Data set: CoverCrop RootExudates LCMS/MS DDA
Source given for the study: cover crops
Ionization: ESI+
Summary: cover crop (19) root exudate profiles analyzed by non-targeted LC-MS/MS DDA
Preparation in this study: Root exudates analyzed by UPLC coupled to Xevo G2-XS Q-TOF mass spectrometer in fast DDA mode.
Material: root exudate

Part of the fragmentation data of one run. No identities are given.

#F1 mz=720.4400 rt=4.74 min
108.044 | 19 / 242.124 | 22 / 326.147 | 28 / 333.161 | 23 / 352.027 | 21 / 354.239 | 47 / 365.655 | 24 / 379.182 | 29 / 389.175 | 21 / 411.655 | 22 / 418.219 | 31 / 436.186 | 21 / 438.066 | 24 / 492.013 | 21 / 498.308 | 49 / 499.359 | 40 / 503.923 | 27 / 532.114 | 22 / 537.741 | 23 / 556.818 | 21 / 560.293 | 21 / 594.225 | 21 / 605.113 | 45 / 646.594 | 21 / 649.686 | 22 / 685.342 | 24 / 689.847 | 33 / 720.450 | 999

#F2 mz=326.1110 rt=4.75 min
69.047 | 128 / 70.984 | 76 / 83.086 | 52 / 112.117 | 90 / 117.036 | 67 / 123.116 | 50 / 125.102 | 74 / 136.961 | 61 / 137.095 | 66 / 156.081 | 76 / 157.068 | 76 / 158.106 | 64 / 163.038 | 52 / 168.146 | 94 / 170.038 | 52 / 175.063 | 71 / 177.022 | 93 / 184.084 | 88 / 184.117 | 74 / 194.155 | 50 / 200.070 | 999 / 201.068 | 133 / 201.081 | 80 / 206.065 | 61 / 222.198 | 62 / 226.048 | 573 / 231.122 | 57 / 233.128 | 64 / 238.124 | 86 / 244.058 | 738 / 245.064 | 126 / 245.151 | 69 / 248.163 | 52 / 280.897 | 90 / 286.084 | 58 / 292.064 | 52

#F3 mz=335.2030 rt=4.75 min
57.050 | 134 / 91.054 | 116 / 93.040 | 116 / 105.082 | 203 / 123.080 | 256 / 125.069 | 129 / 128.048 | 250 / 128.053 | 149 / 146.060 | 694 / 148.083 | 174 / 171.074 | 233 / 171.085 | 115 / 186.127 | 105 / 189.100 | 155 / 190.122 | 132 / 195.108 | 103 / 206.155 | 295 / 206.759 | 132 / 217.134 | 119 / 218.119 | 113 / 231.044 | 158 / 235.158 | 116 / 249.066 | 111 / 249.078 | 166 / 253.083 | 126 / 253.156 | 999 / 253.166 | 496 / 258.183 | 136 / 262.081 | 103 / 275.230 | 329 / 289.115 | 134 / 294.129 | 124 / 294.153 | 180 / 317.222 | 140 / 318.227 | 113 / 335.201 | 686

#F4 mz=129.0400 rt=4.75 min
66.033 | 84 / 77.037 | 149 / 77.042 | 80 / 79.054 | 103 / 101.040 | 69 / 102.053 | 76 / 103.048 | 225 / 103.056 | 267 / 115.062 | 84 / 125.866 | 69 / 126.044 | 72 / 127.054 | 999

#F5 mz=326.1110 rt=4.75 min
91.056 | 111 / 101.027 | 68 / 103.060 | 82 / 104.052 | 66 / 111.045 | 90 / 112.111 | 90 / 123.082 | 115 / 124.120 | 143 / 125.088 | 97 / 125.096 | 95 / 135.127 | 108 / 137.068 | 60 / 145.062 | 80 / 145.099 | 84 / 147.123 | 82 / 149.026 | 73 / 170.159 | 68 / 180.872 | 64 / 186.128 | 133 / 198.056 | 77 / 200.060 | 126 / 200.072 | 706 / 201.077 | 90 / 208.136 | 154 / 210.089 | 91 / 218.176 | 73 / 226.046 | 265 / 228.148 | 73 / 233.116 | 79 / 235.131 | 68 / 244.065 | 999 / 244.150 | 90 / 267.029 | 75 / 280.117 | 84 / 291.135 | 69 / 309.124 | 102

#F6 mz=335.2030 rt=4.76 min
91.061 | 129 / 95.055 | 77 / 106.063 | 84 / 107.090 | 71 / 121.028 | 108 / 121.034 | 153 / 125.099 | 71 / 128.045 | 82 / 128.052 | 92 / 146.059 | 646 / 146.066 | 999 / 150.073 | 71 / 155.129 | 176 / 171.075 | 562 / 171.085 | 295 / 182.197 | 88 / 188.071 | 99 / 199.121 | 118 / 206.123 | 82 / 206.152 | 159 / 213.164 | 124 / 217.144 | 116 / 229.059 | 120 / 235.149 | 97 / 236.173 | 92 / 247.228 | 71 / 249.088 | 122 / 253.154 | 538 / 261.099 | 132 / 277.138 | 144 / 278.146 | 97 / 289.102 | 84 / 294.145 | 95 / 303.198 | 80 / 321.150 | 103 / 335.201 | 227

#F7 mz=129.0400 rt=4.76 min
50.956 | 128 / 76.030 | 193 / 77.039 | 117 / 80.942 | 193 / 101.038 | 152 / 102.048 | 502 / 103.054 | 304 / 126.050 | 146 / 127.047 | 683 / 127.057 | 999

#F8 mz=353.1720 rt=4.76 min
91.053 | 101 / 97.070 | 131 / 107.091 | 91 / 113.062 | 124 / 114.116 | 161 / 115.062 | 278 / 119.075 | 107 / 123.082 | 187 / 148.127 | 83 / 149.115 | 148 / 157.107 | 145 / 166.128 | 83 / 175.121 | 93 / 186.154 | 91 / 191.067 | 136 / 210.130 | 78 / 221.119 | 154 / 223.080 | 83 / 223.118 | 106 / 235.119 | 76 / 236.093 | 83 / 253.090 | 83 / 257.136 | 98 / 268.196 | 121 / 270.118 | 149 / 272.091 | 721 / 272.118 | 308 / 284.797 | 119 / 292.079 | 88 / 295.152 | 999 / 295.162 | 230 / 296.152 | 164 / 308.183 | 159 / 336.163 | 121 / 337.168 | 83 / 346.106 | 81

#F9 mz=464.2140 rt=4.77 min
104.108 | 999 / 115.056 | 116 / 129.054 | 108 / 146.981 | 356 / 180.111 | 108 / 205.049 | 95 / 207.063 | 294 / 208.072 | 122 / 228.062 | 105 / 252.158 | 92 / 254.124 | 113 / 259.187 | 116 / 261.057 | 178 / 267.114 | 173 / 273.211 | 100 / 281.172 | 146 / 282.174 | 127 / 292.149 | 97 / 335.174 | 122 / 348.186 | 186 / 362.187 | 227 / 388.708 | 119 / 394.083 | 95 / 405.159 | 632 / 405.175 | 786 / 405.232 | 170 / 406.166 | 383 / 407.090 | 146 / 421.210 | 105 / 434.255 | 219 / 446.064 | 135 / 446.227 | 205 / 447.207 | 135 / 447.259 | 100 / 447.295 | 108 / 455.249 | 105

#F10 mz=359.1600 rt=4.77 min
89.061 | 794 / 100.077 | 188 / 103.056 | 188 / 119.084 | 303 / 125.100 | 228 / 139.054 | 183 / 145.022 | 231 / 145.081 | 285 / 156.029 | 183 / 161.137 | 354 / 172.091 | 297 / 195.115 | 240 / 203.151 | 228 / 218.109 | 999 / 231.111 | 223 / 233.073 | 434 / 233.131 | 268 / 235.081 | 188 / 259.152 | 257 / 261.210 | 280 / 277.108 | 394 / 277.171 | 560 / 284.019 | 206 / 285.118 | 291 / 287.146 | 200 / 291.080 | 331 / 293.152 | 365 / 313.131 | 257 / 314.257 | 183 / 315.161 | 428 / 315.182 | 194 / 318.142 | 251 / 341.231 | 308 / 342.123 | 240 / 342.206 | 234

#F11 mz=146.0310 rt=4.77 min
75.022 | 28 / 77.038 | 39 / 78.051 | 25 / 91.054 | 34 / 101.037 | 71 / 101.044 | 100 / 102.042 | 32 / 116.061 | 34 / 117.061 | 53 / 117.071 | 56 / 118.063 | 38 / 128.049 | 999 / 129.055 | 114 / 130.065 | 27 / 132.061 | 26

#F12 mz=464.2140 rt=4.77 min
86.106 | 206 / 95.082 | 107 / 104.107 | 187 / 114.090 | 97 / 132.990 | 167 / 136.130 | 112 / 146.994 | 77 / 168.999 | 87 / 177.128 | 124 / 187.102 | 107 / 223.150 | 94 / 231.117 | 174 / 238.142 | 99 / 265.101 | 131 / 266.110 | 146 / 269.065 | 99 / 272.071 | 109 / 280.186 | 129 / 284.232 | 87 / 301.195 | 82 / 320.143 | 97 / 343.061 | 107 / 343.160 | 94 / 346.246 | 80 / 374.170 | 154 / 396.232 | 99 / 405.165 | 999 / 406.168 | 90 / 406.183 | 111 / 415.203 | 149 / 418.216 | 94 / 428.220 | 87 / 428.285 | 82 / 447.299 | 222 / 447.312 | 87 / 464.209 | 343

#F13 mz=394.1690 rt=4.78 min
70.066 | 999 / 105.079 | 85 / 112.089 | 429 / 122.093 | 108 / 136.064 | 139 / 165.097 | 90 / 168.107 | 87 / 179.081 | 105 / 184.137 | 115 / 203.119 | 108 / 221.099 | 85 / 235.020 | 100 / 236.200 | 159 / 238.150 | 113 / 245.126 | 100 / 250.082 | 110 / 250.177 | 175 / 252.063 | 92 / 264.126 | 87 / 265.105 | 159 / 274.172 | 97 / 278.197 | 85 / 284.057 | 90 / 293.145 | 118 / 294.116 | 100 / 307.178 | 97 / 308.199 | 121 / 312.129 | 349 / 313.131 | 169 / 320.269 | 131 / 336.169 | 169 / 376.287 | 100 / 377.145 | 103 / 377.203 | 154 / 387.180 | 82 / 394.173 | 108

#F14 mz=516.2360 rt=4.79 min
84.079 | 438 / 84.084 | 341 / 93.069 | 59 / 127.094 | 51 / 138.105 | 49 / 144.101 | 882 / 145.048 | 66 / 150.103 | 142 / 175.117 | 76 / 177.111 | 47 / 204.113 | 64 / 205.080 | 63 / 207.062 | 81 / 208.146 | 51 / 216.084 | 58 / 256.087 | 85 / 260.098 | 112 / 265.057 | 63 / 270.136 | 384 / 288.144 | 999 / 289.147 | 168 / 289.176 | 89 / 300.988 | 47 / 305.043 | 49 / 312.763 | 173 / 319.233 | 54 / 325.238 | 51 / 342.159 | 47 / 348.142 | 56 / 365.195 | 49 / 390.190 | 85 / 440.127 | 49 / 452.180 | 54 / 454.274 | 66 / 457.199 | 54 / 494.823 | 63

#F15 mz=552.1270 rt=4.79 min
105.039 | 275 / 135.086 | 275 / 174.061 | 267 / 176.122 | 283 / 177.054 | 653 / 201.046 | 535 / 207.073 | 771 / 228.107 | 393 / 246.148 | 346 / 247.178 | 267 / 278.186 | 307 / 285.172 | 834 / 303.113 | 370 / 305.959 | 299 / 335.172 | 488 / 344.118 | 330 / 358.094 | 999 / 364.193 | 299 / 370.177 | 543 / 387.158 | 283 / 388.100 | 267 / 388.307 | 511 / 389.196 | 566 / 421.308 | 488 / 423.154 | 723 / 426.191 | 267 / 431.325 | 315 / 467.389 | 315 / 471.210 | 378 / 472.215 | 323 / 494.843 | 283 / 495.141 | 299 / 509.259 | 409 / 515.248 | 346 / 534.258 | 592 / 535.216 | 291

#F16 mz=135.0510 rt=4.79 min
65.033 | 39 / 65.039 | 65 / 77.033 | 33 / 77.040 | 104 / 78.043 | 29 / 79.050 | 39 / 79.058 | 37 / 80.019 | 31 / 81.066 | 63 / 91.055 | 999 / 92.021 | 49 / 92.059 | 31 / 94.074 | 31 / 102.890 | 33 / 103.053 | 39 / 103.060 | 73 / 105.069 | 153 / 105.077 | 44 / 107.049 | 31 / 107.054 | 50 / 107.082 | 70 / 107.100 | 76 / 115.055 | 180 / 116.060 | 34 / 116.069 | 50 / 117.040 | 33 / 117.065 | 59 / 119.032 | 44 / 119.051 | 34 / 120.059 | 29 / 121.088 | 29

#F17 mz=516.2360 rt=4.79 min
84.081 | 971 / 85.087 | 54 / 122.102 | 43 / 126.100 | 64 / 137.112 | 43 / 144.104 | 949 / 145.042 | 48 / 145.101 | 45 / 174.048 | 60 / 175.126 | 46 / 195.151 | 43 / 245.092 | 53 / 252.130 | 55 / 253.126 | 53 / 263.061 | 76 / 265.112 | 94 / 270.122 | 108 / 270.133 | 332 / 270.146 | 189 / 271.156 | 49 / 282.132 | 114 / 283.082 | 99 / 288.145 | 999 / 289.104 | 106 / 289.161 | 49 / 300.178 | 45 / 303.168 | 45 / 338.114 | 60 / 388.248 | 54 / 404.196 | 74 / 436.235 | 53 / 453.205 | 50 / 458.215 | 45 / 471.310 | 161 / 478.845 | 43 / 499.261 | 49

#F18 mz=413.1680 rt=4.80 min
100.116 | 72 / 113.123 | 47 / 114.090 | 66 / 114.097 | 137 / 115.107 | 41 / 118.069 | 60 / 155.137 | 98 / 162.129 | 36 / 177.086 | 39 / 182.149 | 38 / 182.162 | 41 / 183.156 | 38 / 195.098 | 38 / 196.111 | 38 / 209.172 | 37 / 210.152 | 98 / 212.177 | 46 / 213.200 | 87 / 220.185 | 58 / 228.160 | 47 / 251.126 | 999 / 252.129 | 57 / 263.126 | 36 / 263.154 | 46 / 277.242 | 45 / 311.172 | 105 / 327.279 | 50 / 331.191 | 122 / 332.189 | 47 / 349.200 | 607 / 349.215 | 139 / 350.198 | 106 / 350.210 | 122 / 377.187 | 42 / 396.242 | 43 / 413.166 | 126

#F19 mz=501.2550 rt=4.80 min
87.052 | 113 / 89.059 | 151 / 89.069 | 113 / 107.091 | 96 / 121.081 | 102 / 130.087 | 216 / 133.090 | 107 / 134.099 | 165 / 149.028 | 115 / 159.065 | 96 / 180.064 | 96 / 207.071 | 415 / 219.099 | 99 / 242.292 | 102 / 259.111 | 129 / 265.118 | 99 / 274.126 | 274 / 275.121 | 121 / 283.081 | 135 / 286.093 | 140 / 289.048 | 91 / 308.156 | 151 / 318.152 | 302 / 324.118 | 110 / 337.090 | 110 / 353.213 | 107 / 371.235 | 96 / 372.257 | 110 / 391.168 | 225 / 421.102 | 104 / 458.722 | 93 / 460.135 | 99 / 467.198 | 110 / 483.270 | 91 / 484.235 | 173 / 501.255 | 999

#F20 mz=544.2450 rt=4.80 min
99.080 | 271 / 101.076 | 415 / 127.038 | 330 / 129.067 | 313 / 135.082 | 406 / 137.073 | 296 / 139.080 | 347 / 142.051 | 271 / 175.042 | 262 / 250.097 | 254 / 290.131 | 296 / 298.966 | 254 / 310.226 | 288 / 316.156 | 999 / 317.162 | 288 / 331.178 | 313 / 350.095 | 355 / 366.702 | 474 / 367.253 | 254 / 370.678 | 432 / 381.156 | 313 / 381.425 | 330 / 401.656 | 753 / 407.805 | 736 / 415.793 | 906 / 429.791 | 322 / 435.330 | 364 / 457.089 | 398 / 459.810 | 703 / 460.183 | 279 / 479.523 | 491 / 481.327 | 313 / 485.152 | 330 / 523.536 | 271 / 527.306 | 271 / 528.329 | 406

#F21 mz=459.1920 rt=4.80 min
81.042 | 361 / 100.116 | 383 / 114.095 | 574 / 123.080 | 319 / 123.085 | 308 / 129.067 | 415 / 133.101 | 446 / 134.047 | 415 / 144.042 | 383 / 145.101 | 797 / 175.083 | 298 / 192.119 | 298 / 195.073 | 308 / 199.177 | 298 / 207.063 | 563 / 225.151 | 383 / 239.143 | 351 / 249.060 | 436 / 256.059 | 329 / 273.094 | 468 / 295.219 | 319 / 314.077 | 967 / 346.219 | 436 / 347.168 | 383 / 348.167 | 298 / 373.178 | 308 / 377.176 | 383 / 379.251 | 404 / 386.030 | 308 / 394.200 | 319 / 414.227 | 319 / 420.147 | 319 / 424.231 | 999 / 441.140 | 298 / 442.238 | 425 / 453.286 | 308

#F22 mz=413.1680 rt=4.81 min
96.083 | 38 / 100.112 | 36 / 114.091 | 145 / 126.097 | 39 / 128.073 | 46 / 148.123 | 190 / 149.026 | 54 / 150.040 | 40 / 182.154 | 40 / 182.162 | 54 / 183.099 | 37 / 196.173 | 60 / 208.138 | 31 / 210.149 | 141 / 213.195 | 53 / 219.159 | 41 / 219.174 | 44 / 228.156 | 47 / 228.186 | 41 / 246.126 | 31 / 251.127 | 999 / 261.715 | 51 / 268.231 | 75 / 269.077 | 33 / 313.182 | 75 / 314.185 | 31 / 317.143 | 47 / 322.246 | 40 / 323.241 | 45 / 324.242 | 34 / 331.196 | 42 / 349.202 | 375 / 350.202 | 88 / 350.213 | 40 / 395.187 | 33 / 413.164 | 44

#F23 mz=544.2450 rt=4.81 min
102.054 | 267 / 127.045 | 275 / 137.073 | 504 / 145.045 | 488 / 159.080 | 504 / 169.132 | 724 / 172.108 | 763 / 172.119 | 441 / 184.141 | 252 / 195.135 | 393 / 210.158 | 236 / 233.134 | 472 / 243.077 | 346 / 250.110 | 260 / 266.108 | 283 / 267.091 | 236 / 304.797 | 999 / 307.194 | 338 / 310.189 | 330 / 316.146 | 548 / 316.160 | 757 / 316.170 | 514 / 374.144 | 433 / 379.186 | 346 / 383.124 | 330 / 399.249 | 338 / 429.166 | 362 / 437.181 | 236 / 437.725 | 315 / 443.330 | 472 / 455.135 | 323 / 490.975 | 315 / 504.089 | 260 / 508.277 | 330 / 513.222 | 488 / 531.230 | 480

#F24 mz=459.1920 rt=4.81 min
87.051 | 999 / 91.056 | 469 / 112.115 | 651 / 127.049 | 515 / 134.050 | 590 / 147.092 | 424 / 152.054 | 666 / 152.063 | 454 / 167.028 | 439 / 182.167 | 742 / 182.182 | 802 / 201.079 | 484 / 207.147 | 696 / 210.118 | 484 / 215.057 | 454 / 233.109 | 560 / 235.140 | 560 / 247.058 | 439 / 247.126 | 696 / 264.046 | 560 / 273.185 | 424 / 277.077 | 590 / 278.171 | 454 / 291.193 | 439 / 294.059 | 515 / 297.059 | 454 / 299.188 | 560 / 310.704 | 696 / 325.261 | 606 / 331.080 | 500 / 362.201 | 545 / 373.108 | 545 / 382.143 | 530 / 408.264 | 545 / 410.186 | 515 / 441.129 | 742

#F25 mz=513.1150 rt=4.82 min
70.069 | 526 / 112.088 | 310 / 115.086 | 650 / 123.088 | 475 / 135.085 | 598 / 142.085 | 444 / 185.099 | 433 / 201.065 | 289 / 207.072 | 784 / 210.146 | 516 / 224.127 | 310 / 231.168 | 351 / 238.263 | 702 / 247.048 | 753 / 264.987 | 423 / 268.129 | 302 / 268.167 | 310 / 273.149 | 340 / 280.160 | 289 / 282.125 | 310 / 286.187 | 361 / 287.159 | 299 / 289.064 | 999 / 289.077 | 671 / 290.075 | 485 / 298.131 | 299 / 329.164 | 320 / 386.221 | 279 / 393.158 | 340 / 431.090 | 433 / 438.029 | 361 / 450.245 | 371 / 453.147 | 330 / 473.136 | 578 / 478.335 | 390 / 496.201 | 376

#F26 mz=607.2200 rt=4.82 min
175.127 | 197 / 204.071 | 179 / 229.145 | 215 / 272.183 | 185 / 328.132 | 185 / 340.129 | 227 / 351.184 | 185 / 353.104 | 191 / 365.202 | 293 / 369.120 | 227 / 378.181 | 425 / 380.280 | 167 / 383.061 | 209 / 383.149 | 191 / 409.177 | 496 / 409.190 | 251 / 429.174 | 167 / 445.192 | 173 / 465.228 | 377 / 468.247 | 269 / 474.687 | 472 / 479.946 | 203 / 480.301 | 173 / 497.780 | 245 / 500.124 | 227 / 508.184 | 239 / 530.577 | 173 / 544.161 | 173 / 561.372 | 209 / 565.776 | 185 / 572.340 | 221 / 575.267 | 233 / 575.298 | 999 / 576.279 | 227 / 584.170 | 430 / 590.220 | 245

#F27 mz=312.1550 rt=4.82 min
83.085 | 85 / 85.034 | 115 / 108.089 | 85 / 109.072 | 208 / 126.102 | 85 / 135.083 | 123 / 136.075 | 613 / 136.080 | 292 / 137.064 | 108 / 139.075 | 85 / 149.022 | 307 / 149.029 | 240 / 151.040 | 115 / 153.004 | 100 / 163.115 | 85 / 182.044 | 72 / 184.117 | 154 / 186.135 | 87 / 187.986 | 156 / 193.056 | 123 / 193.094 | 74 / 196.168 | 133 / 207.070 | 87 / 213.140 | 85 / 230.118 | 999 / 230.153 | 95 / 231.128 | 95 / 234.081 | 87 / 239.152 | 87 / 241.125 | 77 / 248.908 | 79 / 267.103 | 105 / 270.156 | 108 / 284.135 | 108 / 288.092 | 95 / 294.166 | 105

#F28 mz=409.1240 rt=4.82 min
86.094 | 159 / 110.068 | 172 / 112.117 | 168 / 114.097 | 305 / 119.048 | 137 / 123.077 | 265 / 132.082 | 279 / 132.102 | 141 / 133.110 | 133 / 135.081 | 177 / 145.063 | 217 / 147.118 | 172 / 148.038 | 252 / 153.105 | 177 / 157.108 | 248 / 161.101 | 146 / 164.144 | 190 / 179.107 | 206 / 179.233 | 203 / 195.084 | 190 / 207.062 | 645 / 208.073 | 177 / 220.173 | 186 / 221.116 | 252 / 237.169 | 159 / 253.104 | 195 / 265.107 | 999 / 265.146 | 195 / 297.116 | 208 / 304.136 | 168 / 328.151 | 203 / 349.167 | 190 / 349.208 | 172 / 350.239 | 283 / 371.128 | 159 / 392.245 | 168

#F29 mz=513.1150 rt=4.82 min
112.079 | 238 / 120.084 | 163 / 152.066 | 611 / 177.036 | 174 / 189.049 | 215 / 192.101 | 209 / 207.125 | 168 / 208.176 | 174 / 229.171 | 227 / 233.121 | 163 / 239.180 | 256 / 246.046 | 232 / 246.081 | 174 / 247.056 | 238 / 269.243 | 168 / 284.110 | 348 / 284.216 | 250 / 286.125 | 215 / 288.161 | 366 / 289.070 | 999 / 292.164 | 192 / 305.129 | 168 / 347.245 | 203 / 354.184 | 163 / 369.274 | 227 / 384.265 | 168 / 389.180 | 168 / 397.285 | 215 / 414.197 | 192 / 436.742 | 186 / 452.771 | 279 / 455.234 | 192 / 460.192 | 395 / 478.328 | 285 / 480.197 | 418 / 495.365 | 241

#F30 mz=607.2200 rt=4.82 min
86.096 | 355 / 100.112 | 381 / 116.074 | 368 / 130.082 | 368 / 158.999 | 696 / 174.092 | 368 / 199.057 | 486 / 207.066 | 368 / 273.161 | 591 / 291.143 | 631 / 303.212 | 500 / 325.145 | 394 / 325.177 | 565 / 334.702 | 526 / 352.107 | 736 / 362.104 | 355 / 367.253 | 578 / 409.182 | 589 / 414.703 | 565 / 425.161 | 368 / 435.281 | 526 / 465.236 | 539 / 468.211 | 447 / 471.309 | 394 / 481.336 | 408 / 490.359 | 500 / 512.376 | 578 / 547.727 | 486 / 550.360 | 394 / 563.306 | 999 / 564.362 | 854 / 566.168 | 368 / 575.275 | 538 / 576.305 | 512 / 590.234 | 998 / 593.419 | 434

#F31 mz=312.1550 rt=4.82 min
109.067 | 67 / 119.094 | 59 / 120.080 | 70 / 120.086 | 48 / 121.027 | 128 / 121.104 | 129 / 125.104 | 118 / 133.028 | 90 / 135.095 | 93 / 136.068 | 119 / 136.075 | 429 / 136.085 | 217 / 147.019 | 93 / 147.062 | 66 / 149.022 | 129 / 149.031 | 146 / 160.027 | 64 / 166.125 | 51 / 173.029 | 59 / 193.021 | 59 / 193.047 | 138 / 197.140 | 59 / 199.151 | 57 / 207.063 | 133 / 207.194 | 48 / 209.080 | 62 / 215.097 | 70 / 221.086 | 56 / 229.065 | 54 / 230.118 | 999 / 231.125 | 170 / 231.144 | 63 / 235.143 | 134 / 239.128 | 51 / 243.112 | 52 / 273.112 | 113

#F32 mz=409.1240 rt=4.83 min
95.056 | 131 / 100.120 | 106 / 114.096 | 146 / 144.077 | 131 / 149.019 | 176 / 149.029 | 160 / 168.036 | 142 / 174.068 | 131 / 174.081 | 120 / 176.041 | 120 / 179.104 | 128 / 184.135 | 164 / 187.081 | 113 / 194.175 | 193 / 207.062 | 252 / 207.076 | 113 / 208.065 | 157 / 209.136 | 117 / 224.164 | 160 / 227.109 | 135 / 228.161 | 197 / 235.135 | 175 / 263.208 | 200 / 265.106 | 999 / 337.222 | 164 / 340.089 | 109 / 340.171 | 128 / 347.230 | 120 / 349.191 | 241 / 352.149 | 113 / 367.179 | 160 / 367.252 | 131 / 391.132 | 135 / 391.176 | 165 / 391.261 | 239 / 392.275 | 142

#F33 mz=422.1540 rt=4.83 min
114.091 | 24 / 149.024 | 653 / 150.026 | 37 / 179.108 | 23 / 207.067 | 999 / 208.068 | 56 / 236.217 | 22 / 238.139 | 20 / 265.091 | 30 / 265.106 | 31 / 283.092 | 26 / 287.706 | 32 / 342.750 | 32 / 364.075 | 21 / 380.209 | 23

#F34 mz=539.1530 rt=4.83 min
112.118 | 114 / 114.095 | 150 / 149.027 | 98 / 162.129 | 65 / 165.130 | 68 / 193.156 | 102 / 196.174 | 99 / 207.061 | 65 / 224.132 | 80 / 228.161 | 86 / 251.150 | 72 / 266.214 | 164 / 311.192 | 81 / 341.244 | 74 / 357.316 | 70 / 365.116 | 290 / 378.318 | 90 / 379.161 | 140 / 396.325 | 442 / 396.337 | 141 / 397.310 | 187 / 410.295 | 146 / 413.337 | 95 / 413.354 | 266 / 435.107 | 177 / 435.129 | 999 / 436.117 | 72 / 445.315 | 83 / 446.936 | 80 / 456.174 | 93 / 461.337 | 81 / 462.103 | 85 / 481.148 | 111 / 495.159 | 94 / 522.323 | 86 / 523.383 | 436

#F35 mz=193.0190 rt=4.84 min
65.039 | 131 / 65.046 | 171 / 69.017 | 32 / 69.985 | 35 / 77.041 | 51 / 91.048 | 49 / 91.060 | 51 / 105.066 | 46 / 105.070 | 100 / 107.055 | 31 / 112.040 | 42 / 117.071 | 50 / 119.089 | 79 / 119.099 | 62 / 121.029 | 999 / 122.031 | 30 / 122.100 | 39 / 129.081 | 32 / 133.071 | 32 / 135.041 | 86 / 135.051 | 30 / 135.062 | 47 / 136.012 | 46 / 139.053 | 42 / 145.064 | 43 / 147.122 | 30 / 149.017 | 168 / 149.025 | 782 / 149.034 | 139 / 150.031 | 46 / 150.041 | 57 / 152.068 | 48 / 163.035 | 36 / 167.080 | 55 / 176.117 | 32 / 178.162 | 54

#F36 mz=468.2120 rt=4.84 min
86.102 | 142 / 104.107 | 465 / 104.115 | 292 / 114.093 | 73 / 116.071 | 278 / 116.080 | 82 / 124.081 | 142 / 181.041 | 77 / 184.076 | 999 / 185.074 | 100 / 198.155 | 58 / 207.077 | 82 / 210.153 | 92 / 215.061 | 90 / 278.101 | 107 / 280.095 | 63 / 299.176 | 56 / 303.141 | 82 / 310.169 | 58 / 323.662 | 175 / 356.690 | 75 / 374.050 | 75 / 386.204 | 106 / 392.253 | 69 / 392.296 | 113 / 396.281 | 58 / 409.144 | 86 / 413.244 | 86 / 423.108 | 67 / 441.231 | 148 / 450.206 | 73 / 450.226 | 259 / 450.305 | 65 / 450.320 | 90 / 451.230 | 197 / 460.363 | 59

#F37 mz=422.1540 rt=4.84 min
79.060 | 21 / 97.046 | 38 / 121.025 | 58 / 121.034 | 31 / 133.102 | 25 / 147.116 | 29 / 149.025 | 999 / 150.038 | 73 / 162.063 | 24 / 169.098 | 26 / 170.122 | 26 / 199.158 | 26 / 207.065 | 908 / 207.075 | 225 / 208.066 | 67 / 208.078 | 68 / 212.176 | 46 / 220.124 | 33 / 222.154 | 46 / 248.162 | 45 / 255.129 | 22 / 262.163 | 29 / 265.121 | 43 / 276.165 | 22 / 277.152 | 24 / 287.185 | 24 / 288.112 | 23 / 300.161 | 23 / 319.113 | 23 / 323.211 | 26 / 378.207 | 22 / 382.168 | 39 / 405.134 | 21 / 405.155 | 27 / 405.175 | 47 / 405.244 | 24

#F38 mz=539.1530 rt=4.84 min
83.086 | 130 / 114.094 | 113 / 120.080 | 68 / 149.025 | 178 / 175.158 | 68 / 210.151 | 115 / 211.178 | 122 / 227.155 | 102 / 265.231 | 60 / 267.154 | 97 / 282.207 | 93 / 301.142 | 55 / 338.203 | 100 / 340.262 | 78 / 350.386 | 53 / 365.124 | 384 / 366.132 | 210 / 393.272 | 95 / 393.289 | 135 / 396.322 | 999 / 397.308 | 225 / 410.304 | 267 / 413.345 | 231 / 435.124 | 719 / 435.151 | 88 / 455.169 | 73 / 458.868 | 98 / 463.129 | 73 / 464.205 | 108 / 480.250 | 65 / 504.221 | 62 / 521.234 | 163 / 522.281 | 58 / 522.412 | 90 / 523.377 | 241 / 523.392 | 489

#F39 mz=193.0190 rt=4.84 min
77.036 | 94 / 78.040 | 49 / 81.072 | 58 / 91.052 | 70 / 91.060 | 201 / 93.037 | 103 / 93.076 | 51 / 103.023 | 129 / 105.065 | 78 / 105.074 | 74 / 106.067 | 58 / 107.046 | 50 / 107.086 | 60 / 108.074 | 77 / 116.064 | 66 / 121.025 | 277 / 121.032 | 772 / 122.037 | 76 / 123.081 | 82 / 125.018 | 47 / 130.085 | 103 / 133.101 | 64 / 135.048 | 130 / 136.115 | 51 / 147.125 | 82 / 149.023 | 999 / 149.034 | 334 / 150.035 | 47 / 151.050 | 45 / 151.056 | 58 / 151.127 | 80 / 157.095 | 47 / 164.093 | 88 / 165.076 | 300 / 166.129 | 47 / 176.059 | 78

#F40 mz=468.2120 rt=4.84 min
77.046 | 67 / 86.100 | 68 / 104.108 | 169 / 104.113 | 70 / 109.093 | 112 / 114.090 | 70 / 114.097 | 124 / 115.077 | 86 / 116.065 | 88 / 122.027 | 92 / 184.075 | 999 / 228.158 | 74 / 238.075 | 94 / 241.170 | 137 / 244.153 | 74 / 251.192 | 86 / 254.134 | 92 / 272.089 | 90 / 282.107 | 92 / 291.101 | 78 / 307.161 | 112 / 309.096 | 82 / 309.133 | 86 / 313.967 | 70 / 337.242 | 106 / 363.993 | 133 / 379.904 | 70 / 386.236 | 119 / 386.257 | 125 / 387.207 | 76 / 406.098 | 119 / 415.183 | 86 / 427.104 | 76 / 450.223 | 160 / 451.237 | 81 / 452.265 | 125
